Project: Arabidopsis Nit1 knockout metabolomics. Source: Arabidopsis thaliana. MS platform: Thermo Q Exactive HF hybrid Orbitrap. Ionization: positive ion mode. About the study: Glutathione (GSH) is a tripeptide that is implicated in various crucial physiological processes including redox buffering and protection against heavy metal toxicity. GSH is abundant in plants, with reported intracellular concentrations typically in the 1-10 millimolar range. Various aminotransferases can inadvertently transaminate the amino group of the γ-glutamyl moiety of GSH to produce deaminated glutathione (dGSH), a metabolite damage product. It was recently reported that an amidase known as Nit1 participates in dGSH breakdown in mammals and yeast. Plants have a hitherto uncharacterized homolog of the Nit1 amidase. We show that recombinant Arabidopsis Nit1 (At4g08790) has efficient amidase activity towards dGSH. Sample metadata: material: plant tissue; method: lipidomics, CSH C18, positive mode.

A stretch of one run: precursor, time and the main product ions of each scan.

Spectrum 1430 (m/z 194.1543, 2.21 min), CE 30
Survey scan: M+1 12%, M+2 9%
-----
* ion 194.154: 100.0
* ion 135.044: 3.9
* ion 129.073: 1.2
* ion 104.071: 2.6
* ion 98.060: 1.2
-----

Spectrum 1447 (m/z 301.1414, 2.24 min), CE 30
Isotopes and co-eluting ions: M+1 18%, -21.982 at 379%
-----
* ion 301.142: 100.0
* ion 214.790: 2.1
-----

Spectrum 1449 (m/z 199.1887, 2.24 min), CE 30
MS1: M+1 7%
-----
* ion 199.189: 100.0
* ion 100.076: 0.8
* ion 80.948: 0.9
* ion 74.096: 1.6
-----

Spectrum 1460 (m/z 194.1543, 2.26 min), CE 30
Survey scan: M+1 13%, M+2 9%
-----
* ion 194.154: 100.0
* ion 135.044: 4.4
* ion 129.073: 1.2
* ion 104.071: 2.7
* ion 98.060: 1.6
-----

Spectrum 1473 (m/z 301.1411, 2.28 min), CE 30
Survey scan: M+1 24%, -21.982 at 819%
-----
* ion 301.143: 100.0
* ion 286.785: 0.8
* ion 283.136: 0.9
* ion 217.753: 1.6
* ion 180.023: 0.7
* ion 106.065: 1.0
-----

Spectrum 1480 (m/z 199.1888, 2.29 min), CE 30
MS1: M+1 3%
-----
* ion 199.189: 100.0
* ion 74.096: 1.3
-----

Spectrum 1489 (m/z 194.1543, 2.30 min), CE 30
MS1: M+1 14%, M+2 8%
-----
* ion 194.154: 100.0
* ion 135.044: 4.3
* ion 129.073: 1.9
* ion 104.071: 4.0
* ion 98.061: 1.5
-----

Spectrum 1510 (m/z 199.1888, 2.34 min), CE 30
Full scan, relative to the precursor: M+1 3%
-----
* ion 199.189: 100.0
* ion 100.076: 0.8
* ion 74.096: 1.4
-----

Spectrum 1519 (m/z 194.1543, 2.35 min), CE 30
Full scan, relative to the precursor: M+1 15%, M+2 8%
-----
* ion 194.154: 100.0
* ion 135.044: 4.3
* ion 129.073: 1.0
* ion 104.071: 2.1
* ion 98.060: 1.6
-----

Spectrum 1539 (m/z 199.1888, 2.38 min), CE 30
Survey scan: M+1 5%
-----
* ion 199.189: 100.0
* ion 74.097: 1.4
-----

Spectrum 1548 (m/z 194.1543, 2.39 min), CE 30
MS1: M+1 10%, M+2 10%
-----
* ion 194.154: 100.0
* ion 135.044: 4.5
* ion 129.073: 2.3
* ion 104.071: 4.9
* ion 98.061: 1.5
-----

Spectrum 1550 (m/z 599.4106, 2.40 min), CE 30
-----
* ion 599.410: 100.0
* ion 233.155: 32.5
* ion 221.154: 66.1
* ion 167.107: 56.5
* ion 165.091: 49.7
* ion 157.102: 24.2
* ion 145.101: 27.7
* ion 121.101: 40.9
* ion 119.086: 24.5
* ion 107.086: 25.3
-----

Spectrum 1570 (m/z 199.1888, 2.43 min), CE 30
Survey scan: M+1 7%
-----
* ion 199.189: 100.0
* ion 74.097: 1.5
-----

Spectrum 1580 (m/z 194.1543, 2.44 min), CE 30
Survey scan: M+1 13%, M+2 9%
-----
* ion 194.154: 100.0
* ion 135.044: 4.0
* ion 129.073: 1.2
* ion 104.071: 2.8
* ion 98.060: 1.5
-----

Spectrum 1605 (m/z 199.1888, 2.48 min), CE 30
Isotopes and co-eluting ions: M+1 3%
-----
* ion 199.189: 100.0
* ion 100.076: 0.8
* ion 83.086: 0.7
* ion 74.097: 1.5
-----

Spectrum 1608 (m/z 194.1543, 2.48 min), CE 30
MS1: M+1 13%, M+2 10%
-----
* ion 194.154: 100.0
* ion 135.044: 4.9
* ion 129.073: 1.0
* ion 104.071: 2.3
* ion 98.061: 1.4
-----

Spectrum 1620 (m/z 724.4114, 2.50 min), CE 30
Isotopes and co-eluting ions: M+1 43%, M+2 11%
-----
* ion 88.112: 100.0
* ion 88.076: 4.7
-----

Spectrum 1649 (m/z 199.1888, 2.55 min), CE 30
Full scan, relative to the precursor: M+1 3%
-----
* ion 199.189: 100.0
* ion 74.097: 1.7
-----

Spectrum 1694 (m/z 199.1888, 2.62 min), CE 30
-----
* ion 199.189: 100.0
* ion 74.097: 1.5
-----

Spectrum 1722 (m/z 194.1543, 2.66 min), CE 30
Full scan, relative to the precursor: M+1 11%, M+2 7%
-----
* ion 194.154: 100.0
* ion 135.044: 4.1
* ion 129.073: 1.5
* ion 104.071: 2.8
* ion 98.060: 1.7
-----

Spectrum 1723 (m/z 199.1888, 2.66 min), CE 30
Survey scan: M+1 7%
-----
* ion 199.189: 100.0
* ion 74.097: 1.5
-----

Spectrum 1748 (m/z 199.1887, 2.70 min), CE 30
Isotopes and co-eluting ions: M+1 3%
-----
* ion 199.189: 100.0
* ion 80.948: 0.7
* ion 74.097: 1.4
-----

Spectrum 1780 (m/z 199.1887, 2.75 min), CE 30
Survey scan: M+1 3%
-----
* ion 199.189: 100.0
* ion 100.076: 0.8
* ion 74.097: 1.6
-----

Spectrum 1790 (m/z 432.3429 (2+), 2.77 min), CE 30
-----
* ion 324.181: 6.2
* ion 233.175: 23.9
* ion 231.196: 11.3
* ion 175.133: 47.3
* ion 173.154: 81.4
* ion 119.086: 36.6
* ion 117.091: 100.0
* ion 115.112: 61.6
* ion 115.075: 9.8
* ion 101.096: 11.1
-----

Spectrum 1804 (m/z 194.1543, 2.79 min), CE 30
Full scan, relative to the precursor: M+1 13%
-----
* ion 194.154: 100.0
* ion 135.044: 4.0
* ion 129.073: 1.2
* ion 104.071: 3.6
* ion 98.060: 1.4
-----

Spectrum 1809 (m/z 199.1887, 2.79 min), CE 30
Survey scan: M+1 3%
-----
* ion 199.189: 100.0
* ion 74.097: 1.3
-----

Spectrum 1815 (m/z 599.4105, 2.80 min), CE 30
-----
* ion 599.409: 100.0
* ion 365.248: 54.4
* ion 221.154: 86.2
* ion 165.092: 39.2
* ion 147.117: 50.6
* ion 145.102: 62.8
* ion 133.101: 45.5
* ion 121.101: 48.7
* ion 119.086: 67.7
* ion 107.086: 44.5
-----

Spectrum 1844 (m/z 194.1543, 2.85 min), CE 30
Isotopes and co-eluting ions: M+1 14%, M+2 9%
-----
* ion 194.154: 100.0
* ion 135.044: 4.2
* ion 129.073: 1.2
* ion 104.071: 3.0
* ion 98.060: 1.4
-----

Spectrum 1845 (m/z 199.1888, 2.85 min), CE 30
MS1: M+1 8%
-----
* ion 199.189: 100.0
* ion 100.076: 0.9
* ion 74.097: 1.6
-----

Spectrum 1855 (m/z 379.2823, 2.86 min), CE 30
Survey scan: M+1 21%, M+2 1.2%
-----
* ion 379.282: 100.0
-----
